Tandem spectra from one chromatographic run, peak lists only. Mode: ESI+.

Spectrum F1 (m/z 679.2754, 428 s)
mass | height
:--- | :---
677.4664 | 3
661.4803 | 1
367.1540 | 4
366.1539 | 21
365.1491 | 100
365.0004 | 1
339.1239 | 2
338.1200 | 12
337.1168 | 52
291.2406 | 4
247.2154 | 4
243.1058 | 2
177.1188 | 1
165.0964 | 2
144.0802 | 1
133.0903 | 7
121.0693 | 2
89.0635 | 3

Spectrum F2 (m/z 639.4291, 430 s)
mass | height
:--- | :---
639.4313 | 100
636.8972 | 1
636.4741 | 2
636.4042 | 3
452.2560 | 1
451.2471 | 2
337.1178 | 3
261.2321 | 2
177.1207 | 3
149.1024 | 2
149.0668 | 1
135.0877 | 2
133.0919 | 3
121.0690 | 2
102.0723 | 1
89.0628 | 2
87.0465 | 1

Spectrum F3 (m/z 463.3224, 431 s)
mass | height
:--- | :---
463.3218 | 100
453.2281 | 1
452.2292 | 2
451.2234 | 8
437.2057 | 1
434.2188 | 2
433.2130 | 14
433.1522 | 1
424.2104 | 1
416.2051 | 1
415.2014 | 4
397.1905 | 1
377.2083 | 1
338.1782 | 1
337.1719 | 1
215.0986 | 1
199.0975 | 1
186.0962 | 2
156.0807 | 2
126.0280 | 1
111.0451 | 1

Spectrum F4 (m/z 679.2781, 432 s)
mass | height
:--- | :---
677.4604 | 2
385.1888 | 1
371.2256 | 2
367.1571 | 4
366.1545 | 21
365.1510 | 100
365.0691 | 2
339.1266 | 1
338.1215 | 8
337.1181 | 53
291.2419 | 1
243.1086 | 1
177.1220 | 1
165.0971 | 2
133.0937 | 2

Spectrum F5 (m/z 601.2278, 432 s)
mass | height
:--- | :---
601.2278 | 100
599.3787 | 2
481.1944 | 1
480.1909 | 3
479.1888 | 10
451.2448 | 1
421.1399 | 1
415.2722 | 1
409.1446 | 1
407.0782 | 1
382.1112 | 6
381.1093 | 21
365.1523 | 4
261.1178 | 2
234.0895 | 3
233.0871 | 19
221.1499 | 1
177.1201 | 1
166.1011 | 1
149.0639 | 1
133.0908 | 2
89.0648 | 2

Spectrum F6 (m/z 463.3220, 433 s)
mass | height
:--- | :---
463.3215 | 100
461.2928 | 2
451.2237 | 12
435.2115 | 2
434.2143 | 5
433.2097 | 18
416.1990 | 3
415.1995 | 12
397.1854 | 3
377.2048 | 2
337.1768 | 5
156.0818 | 2
126.0263 | 4

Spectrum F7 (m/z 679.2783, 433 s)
mass | height
:--- | :---
677.4717 | 3
367.1575 | 4
366.1540 | 21
365.1498 | 100
338.1199 | 9
337.1172 | 37
243.1072 | 1
149.0672 | 1
133.0923 | 2

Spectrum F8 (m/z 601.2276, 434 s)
mass | height
:--- | :---
601.2275 | 100
599.3675 | 1
480.1901 | 5
479.1858 | 14
421.1438 | 1
409.1403 | 2
407.0702 | 1
383.1107 | 1
382.1117 | 7
381.1095 | 27
381.0369 | 1
365.1491 | 3
337.1212 | 1
285.0780 | 1
261.1175 | 3
234.0905 | 2
233.0867 | 20
177.1213 | 1
149.0643 | 1
133.0923 | 3
105.0390 | 1
89.0627 | 2

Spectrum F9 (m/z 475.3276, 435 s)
mass | height
:--- | :---
475.3244 | 100
473.3626 | 86
472.8202 | 16
472.3165 | 29
449.1791 | 8
433.2060 | 7
431.1681 | 5
409.1302 | 4
379.3192 | 5
267.0648 | 4
251.0897 | 5
177.1203 | 6
133.0904 | 8
89.0606 | 9

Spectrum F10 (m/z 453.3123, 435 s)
mass | height
:--- | :---
453.3125 | 100
451.2980 | 20
450.8057 | 28
450.3026 | 23
450.2602 | 6
251.0905 | 9
233.0773 | 6
149.0653 | 17
133.0899 | 9
89.0651 | 7

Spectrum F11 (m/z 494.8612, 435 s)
mass | height
:--- | :---
493.2642 | 42
492.3177 | 81
472.3160 | 53
215.0265 | 47
177.1159 | 60
149.0648 | 72
133.0909 | 100
89.0628 | 54

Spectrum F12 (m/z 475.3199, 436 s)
mass | height
:--- | :---
475.3179 | 73
473.3563 | 100
472.8099 | 17
472.3136 | 17
451.2134 | 3
449.1761 | 6
333.1923 | 3
177.1138 | 5
149.0628 | 3
89.0589 | 4

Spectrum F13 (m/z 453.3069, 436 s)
mass | height
:--- | :---
453.3076 | 100
451.2903 | 6
450.7975 | 34
450.2998 | 44
428.2861 | 9
149.0645 | 9
133.0911 | 17
105.0377 | 10
89.0618 | 8

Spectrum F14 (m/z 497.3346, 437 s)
mass | height
:--- | :---
497.3353 | 100
495.3254 | 8
494.8293 | 14
494.3252 | 21
494.2766 | 5
433.2077 | 11
415.1883 | 5
289.1658 | 5
267.0605 | 4
251.0887 | 4
184.0800 | 3
177.1180 | 3
166.0943 | 4
133.0876 | 5
124.0820 | 4
89.0647 | 6

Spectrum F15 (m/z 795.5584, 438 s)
mass | height
:--- | :---
795.5580 | 100
793.4997 | 1
792.6022 | 1
337.1186 | 1
178.1199 | 1
133.0892 | 2
89.0620 | 1

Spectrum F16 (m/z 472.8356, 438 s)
mass | height
:--- | :---
415.1873 | 38
318.2135 | 32
251.0670 | 45
233.0774 | 30
149.0617 | 30
133.0880 | 100
89.0621 | 67

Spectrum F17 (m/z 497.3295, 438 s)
mass | height
:--- | :---
497.3281 | 100
495.8124 | 4
495.3145 | 7
494.8221 | 17
494.3216 | 16
433.1994 | 7
415.1903 | 10
333.1964 | 4
289.1671 | 3
277.1029 | 3
251.0798 | 3
177.1156 | 8
133.0878 | 6
89.0620 | 8

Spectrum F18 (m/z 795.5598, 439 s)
mass | height
:--- | :---
795.5580 | 100
792.6077 | 1
477.2569 | 1
133.0891 | 1
89.0613 | 1

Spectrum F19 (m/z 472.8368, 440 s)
mass | height
:--- | :---
471.2948 | 22
450.2885 | 31
433.2019 | 30
177.1179 | 52
149.0609 | 23
133.0869 | 97
89.0616 | 100

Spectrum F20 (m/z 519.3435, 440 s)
mass | height
:--- | :---
519.3422 | 100
517.3808 | 21
516.8360 | 10
516.3334 | 11
451.1746 | 3
449.1747 | 5
431.1615 | 4
413.1329 | 2
377.2180 | 3
333.1931 | 2
289.1657 | 2
233.0867 | 2
177.1143 | 3
144.0798 | 3
133.0875 | 12
131.0698 | 2
124.0780 | 2
89.0623 | 7
85.1031 | 2

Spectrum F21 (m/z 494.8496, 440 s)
mass | height
:--- | :---
493.3137 | 29
492.8124 | 17
492.3111 | 21
377.2171 | 30
289.1599 | 19
277.0963 | 27
218.1033 | 25
215.0244 | 22
199.0988 | 19
177.1133 | 51
166.0921 | 27
144.0792 | 23
133.0884 | 100
89.0608 | 79

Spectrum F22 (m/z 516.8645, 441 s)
mass | height
:--- | :---
514.3186 | 26
449.1714 | 49
419.2301 | 25
377.2240 | 38
333.1941 | 25
289.1702 | 20
277.1018 | 23
207.0565 | 30
177.1159 | 61
166.0903 | 30
144.0801 | 44
133.0893 | 100
124.0830 | 22
105.0339 | 35
89.0623 | 67
85.1016 | 20

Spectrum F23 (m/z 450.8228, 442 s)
mass | height
:--- | :---
428.2786 | 41
407.0663 | 33
386.3292 | 26
385.3154 | 25
384.2509 | 25
377.2254 | 28
375.3331 | 29
289.1690 | 44
285.0688 | 32
277.0962 | 32
251.0834 | 37
233.0735 | 26
215.0275 | 42
207.0587 | 31
149.0608 | 49
144.0817 | 42
133.0880 | 100
89.0624 | 99

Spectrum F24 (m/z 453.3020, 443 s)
mass | height
:--- | :---
453.3019 | 100
451.2943 | 15
450.7941 | 37
450.2930 | 34
435.1985 | 2
419.2303 | 2
333.1900 | 3
296.1995 | 3
277.1007 | 4
251.0870 | 6
233.0760 | 3
227.1084 | 4
149.0620 | 5
144.0795 | 4
133.0905 | 8
124.0827 | 3
89.0617 | 11
85.1028 | 5

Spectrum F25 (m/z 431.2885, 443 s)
mass | height
:--- | :---
431.2880 | 34
429.3268 | 100
428.7791 | 47
428.2795 | 46
407.2596 | 3
407.0687 | 4
406.7683 | 5
406.2615 | 4
373.2314 | 3
347.1430 | 3
321.1202 | 3
285.0663 | 3
277.1004 | 8
251.0854 | 7
233.0710 | 5
215.0242 | 4
207.0563 | 9
163.0290 | 5
149.0609 | 4
133.0885 | 5
89.0622 | 10

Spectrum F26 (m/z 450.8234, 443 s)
mass | height
:--- | :---
449.2578 | 44
428.2781 | 41
407.0618 | 51
375.2030 | 44
289.1649 | 39
277.0980 | 38
267.0585 | 34
251.0803 | 68
207.0615 | 53
177.1144 | 49
149.0620 | 29
133.0887 | 100
89.0620 | 53

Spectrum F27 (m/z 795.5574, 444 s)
mass | height
:--- | :---
795.5583 | 100
792.6075 | 1
133.0877 | 1

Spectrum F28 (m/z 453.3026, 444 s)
mass | height
:--- | :---
453.3018 | 100
451.2977 | 12
450.7968 | 26
450.2947 | 48
428.2767 | 7
345.2449 | 5
333.1942 | 5
296.1943 | 4
295.1168 | 4
251.0835 | 7
177.1168 | 6
149.0611 | 4
133.0876 | 16
89.0624 | 8

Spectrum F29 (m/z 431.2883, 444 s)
mass | height
:--- | :---
431.2864 | 31
429.3260 | 100
429.2869 | 24
428.7814 | 52
428.2799 | 52
407.0599 | 6
277.1027 | 5
274.1845 | 9
251.0870 | 10
233.0695 | 4
215.0230 | 8
207.0567 | 13
197.0115 | 9
177.1148 | 8
149.0621 | 7
133.0874 | 11
89.0620 | 9

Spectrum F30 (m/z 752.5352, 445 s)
mass | height
:--- | :---
752.5350 | 37
751.5313 | 100

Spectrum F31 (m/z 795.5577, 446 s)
mass | height
:--- | :---
795.5576 | 100
133.0895 | 1
89.0615 | 1

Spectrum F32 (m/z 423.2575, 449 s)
mass | height
:--- | :---
311.1294 | 2
255.0664 | 1
237.0562 | 5
199.0035 | 16
182.9967 | 1
181.9959 | 5
180.9924 | 100
171.0077 | 1
163.9852 | 1
162.9815 | 34
154.0007 | 1
152.9970 | 44
134.9863 | 10

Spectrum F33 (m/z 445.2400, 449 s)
mass | height
:--- | :---
445.2401 | 43
443.3414 | 100
390.1796 | 4
389.1766 | 19
371.1668 | 3
345.1863 | 2
343.1702 | 4
334.1181 | 2
333.1128 | 9
316.1047 | 2
315.1015 | 14
289.1212 | 1
287.1069 | 2
277.0489 | 2
259.0385 | 11
231.0414 | 1
197.0818 | 1
180.0734 | 1
179.0709 | 14
177.0314 | 3
159.0213 | 2

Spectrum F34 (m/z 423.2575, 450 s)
mass | height
:--- | :---
311.1295 | 1
255.0668 | 1
237.0559 | 4
199.0034 | 16
182.9964 | 1
181.9958 | 4
180.9924 | 100
171.0079 | 2
163.9845 | 1
162.9816 | 35
154.0004 | 2
152.9971 | 49
134.9859 | 11

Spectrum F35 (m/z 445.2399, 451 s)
mass | height
:--- | :---
445.2401 | 19
443.3414 | 100
390.1812 | 2
389.1761 | 8
371.1659 | 2
343.1684 | 1
333.1117 | 5
315.1016 | 6
287.1067 | 1
259.0379 | 5
179.0706 | 6
177.0312 | 2

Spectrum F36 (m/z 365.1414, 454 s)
mass | height
:--- | :---
365.1422 | 100
362.7382 | 21
362.2397 | 8
303.1229 | 5
277.0961 | 13
271.1379 | 5
251.0830 | 12
207.0549 | 12
183.0835 | 5
181.0403 | 9
105.0369 | 9

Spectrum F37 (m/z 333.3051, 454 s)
mass | height
:--- | :---
240.2726 | 13
215.0295 | 6
179.0017 | 5
150.0645 | 8
149.0619 | 100
105.0358 | 36
91.0566 | 6
89.0613 | 10
85.1037 | 4

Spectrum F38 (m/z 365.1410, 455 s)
mass | height
:--- | :---
365.1425 | 100
362.7422 | 13
362.2348 | 5
325.7109 | 6
251.0845 | 7
197.0184 | 5
177.0085 | 8
158.9993 | 9
105.0352 | 8

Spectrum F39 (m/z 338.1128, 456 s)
mass | height
:--- | :---
338.1115 | 100
277.1019 | 25
251.0852 | 20
207.0568 | 16
181.0355 | 18

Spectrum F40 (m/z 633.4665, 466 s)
mass | height
:--- | :---
633.4626 | 100
631.4288 | 13
631.2494 | 10
630.2469 | 16
410.1300 | 5
337.1144 | 7
262.1151 | 3
261.1119 | 4

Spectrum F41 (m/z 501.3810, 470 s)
mass | height
:--- | :---
501.3827 | 100
499.3791 | 15

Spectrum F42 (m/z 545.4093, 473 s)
mass | height
:--- | :---
545.4099 | 100
338.1104 | 2
337.1102 | 19
331.2203 | 2
233.0815 | 5

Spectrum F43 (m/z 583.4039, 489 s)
mass | height
:--- | :---
583.4005 | 100
580.4008 | 6
337.1080 | 16
267.1589 | 10
133.0865 | 5

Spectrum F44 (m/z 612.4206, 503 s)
mass | height
:--- | :---
612.4205 | 100
610.3549 | 8
609.8533 | 3
609.3469 | 9
447.2924 | 5
337.1077 | 4
284.2684 | 4
283.2664 | 6
209.0624 | 5
157.1043 | 4
155.0737 | 4

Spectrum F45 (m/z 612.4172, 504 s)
mass | height
:--- | :---
612.4186 | 100
610.4106 | 5
610.3482 | 8
609.4106 | 4
609.3361 | 13
609.2494 | 4
608.8789 | 4
337.1021 | 7
331.2024 | 5
267.1586 | 4
175.1351 | 5

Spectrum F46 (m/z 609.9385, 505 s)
mass | height
:--- | :---
608.3725 | 100
411.1438 | 12
401.2803 | 13
365.1493 | 22
357.2715 | 14
337.1057 | 27
117.0910 | 17

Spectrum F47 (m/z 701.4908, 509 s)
mass | height
:--- | :---
701.4855 | 100
699.5146 | 3
566.5527 | 6
561.4893 | 3
407.0578 | 3
365.1391 | 8
339.2916 | 4
311.2892 | 3
310.2836 | 4
309.2793 | 3
184.0760 | 6
163.0781 | 3

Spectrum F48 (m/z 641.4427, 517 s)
mass | height
:--- | :---
641.4405 | 100
638.3766 | 3
621.4304 | 2
447.2978 | 3
389.2529 | 3
337.1051 | 14
325.2026 | 14
233.1734 | 5
117.0910 | 3

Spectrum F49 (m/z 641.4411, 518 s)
mass | height
:--- | :---
641.4393 | 100
563.3668 | 2
389.2627 | 3
338.1081 | 2
337.1053 | 10
326.2082 | 5
325.2011 | 14
311.2933 | 2
233.1785 | 2
175.1363 | 2
157.1051 | 3
117.0905 | 2

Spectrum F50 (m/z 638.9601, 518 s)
mass | height
:--- | :---
637.4306 | 24
637.3591 | 35
621.4333 | 20
447.2995 | 22
389.2541 | 20
337.1066 | 93
325.2014 | 100
283.2694 | 20
233.1719 | 26
175.1326 | 34
117.0900 | 41

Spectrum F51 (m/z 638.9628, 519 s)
mass | height
:--- | :---
637.4332 | 22
338.1065 | 22
337.1068 | 100
325.1976 | 70
175.1357 | 30
157.1222 | 28
117.0891 | 38

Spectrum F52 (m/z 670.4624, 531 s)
mass | height
:--- | :---
670.4597 | 100
563.3923 | 2
505.3373 | 3
447.2898 | 2
407.2087 | 3
389.2511 | 3
365.1385 | 3
337.1081 | 4
175.1322 | 2
157.1065 | 3
117.0917 | 4

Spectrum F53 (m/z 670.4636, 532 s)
mass | height
:--- | :---
670.4604 | 100
667.5177 | 3
650.6041 | 3
621.4155 | 3
563.3822 | 4
447.2885 | 3
407.2068 | 6
365.1351 | 4
117.0919 | 6

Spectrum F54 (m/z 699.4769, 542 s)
mass | height
:--- | :---
699.4787 | 100
696.4619 | 2
563.4975 | 2
561.4835 | 2
505.3357 | 3
447.2975 | 4
389.2472 | 3
337.1049 | 4
313.2001 | 3
184.0734 | 40
175.1328 | 4
157.1041 | 3
118.0947 | 2
117.0899 | 4

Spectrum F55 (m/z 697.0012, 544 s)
mass | height
:--- | :---
695.4227 | 34
694.4688 | 32
693.4698 | 48
679.4669 | 52
621.4290 | 49
563.3769 | 49
553.5451 | 34
552.5325 | 65
505.3372 | 57
447.2903 | 69
389.2537 | 32
337.1045 | 71
331.2119 | 33
311.2977 | 35
175.1341 | 63
157.1032 | 91
117.0904 | 100
99.0813 | 37

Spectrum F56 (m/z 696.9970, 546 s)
mass | height
:--- | :---
553.5369 | 52
505.3411 | 53
337.1079 | 100
233.1744 | 45
184.0749 | 62
175.1328 | 64
157.1129 | 39
156.0938 | 37
115.0761 | 47

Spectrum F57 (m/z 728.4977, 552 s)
mass | height
:--- | :---
728.4993 | 100
726.5035 | 6
726.3965 | 2
726.1710 | 12
725.8375 | 11
725.4971 | 12
724.9750 | 8
679.4673 | 2
591.5349 | 9
563.3740 | 3
505.3325 | 5
487.3231 | 2
447.2871 | 5
389.2486 | 5
331.2126 | 3
186.1206 | 2
184.0745 | 32
175.1335 | 6
117.0908 | 6

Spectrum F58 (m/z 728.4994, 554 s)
mass | height
:--- | :---
728.4991 | 100
726.5039 | 3
726.1708 | 6
725.8329 | 8
725.4945 | 6
724.9700 | 3
679.4569 | 3
621.4202 | 4
592.5388 | 2
591.5305 | 5
563.3841 | 4
505.3342 | 3
447.2891 | 3
389.2498 | 3
337.1069 | 3
331.2114 | 2
313.1998 | 2
233.1772 | 4
184.0734 | 21
175.1341 | 3
157.1046 | 5
117.0902 | 6

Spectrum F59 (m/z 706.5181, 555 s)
mass | height
:--- | :---
703.4562 | 6
702.9602 | 2
567.5516 | 2
566.5510 | 10
563.5109 | 4
367.1491 | 4
366.1411 | 23
365.1357 | 100
337.1038 | 10
243.0962 | 2
233.1773 | 3
204.1573 | 3
185.0779 | 4
184.0732 | 51
175.1331 | 8
157.1234 | 4
117.0906 | 11
115.0758 | 8
108.0855 | 5
87.0457 | 3
81.0719 | 2

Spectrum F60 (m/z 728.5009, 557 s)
mass | height
:--- | :---
728.5004 | 100
726.8340 | 2
726.5084 | 5
726.1708 | 6
725.8364 | 8
725.4983 | 9
679.4551 | 2
621.4293 | 3
591.5377 | 5
563.3771 | 2
505.3333 | 3
447.2964 | 3
389.2499 | 3
338.1106 | 2
337.1042 | 12
313.2005 | 1
186.1275 | 2
184.0728 | 17
175.1332 | 3
157.1050 | 2
117.0908 | 3
99.0824 | 2

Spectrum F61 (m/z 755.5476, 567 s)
mass | height
:--- | :---
737.5129 | 4
679.4633 | 5
621.4213 | 6
617.5078 | 4
564.3796 | 4
563.3747 | 3
505.3336 | 8
447.2942 | 7
389.2521 | 9
331.2145 | 5
313.1955 | 5
244.1652 | 3
233.1745 | 4
186.1240 | 3
184.0735 | 100
175.1315 | 6
157.1208 | 5
157.1051 | 4
146.9836 | 4
124.9978 | 3
117.0897 | 7
115.0735 | 3

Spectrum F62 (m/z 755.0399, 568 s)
mass | height
:--- | :---
737.5134 | 7
679.4559 | 8
622.4186 | 4
621.4147 | 5
617.5156 | 5
563.3719 | 6
505.3378 | 10
447.2922 | 10
445.2767 | 4
445.2309 | 5
389.2500 | 11
371.2413 | 4
313.1939 | 5
233.1770 | 4
186.1233 | 8
184.0735 | 100
175.1317 | 13
157.1224 | 5
157.1027 | 6
146.9827 | 7
117.0904 | 13
115.0765 | 6

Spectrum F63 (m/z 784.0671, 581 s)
mass | height
:--- | :---
738.5054 | 9
737.5096 | 15
679.4622 | 19
643.5286 | 13
621.4213 | 19
617.5139 | 11
563.3794 | 23
505.3353 | 19
448.3025 | 10
447.2952 | 31
389.2493 | 23
371.2388 | 9
313.1965 | 9
233.1741 | 16
186.1246 | 19
184.0725 | 100
175.1317 | 24
157.1193 | 16
157.1042 | 13
117.0907 | 34
115.0753 | 26
87.0446 | 9

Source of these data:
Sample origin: Homo sapiens
Instrument: maXis
Preparation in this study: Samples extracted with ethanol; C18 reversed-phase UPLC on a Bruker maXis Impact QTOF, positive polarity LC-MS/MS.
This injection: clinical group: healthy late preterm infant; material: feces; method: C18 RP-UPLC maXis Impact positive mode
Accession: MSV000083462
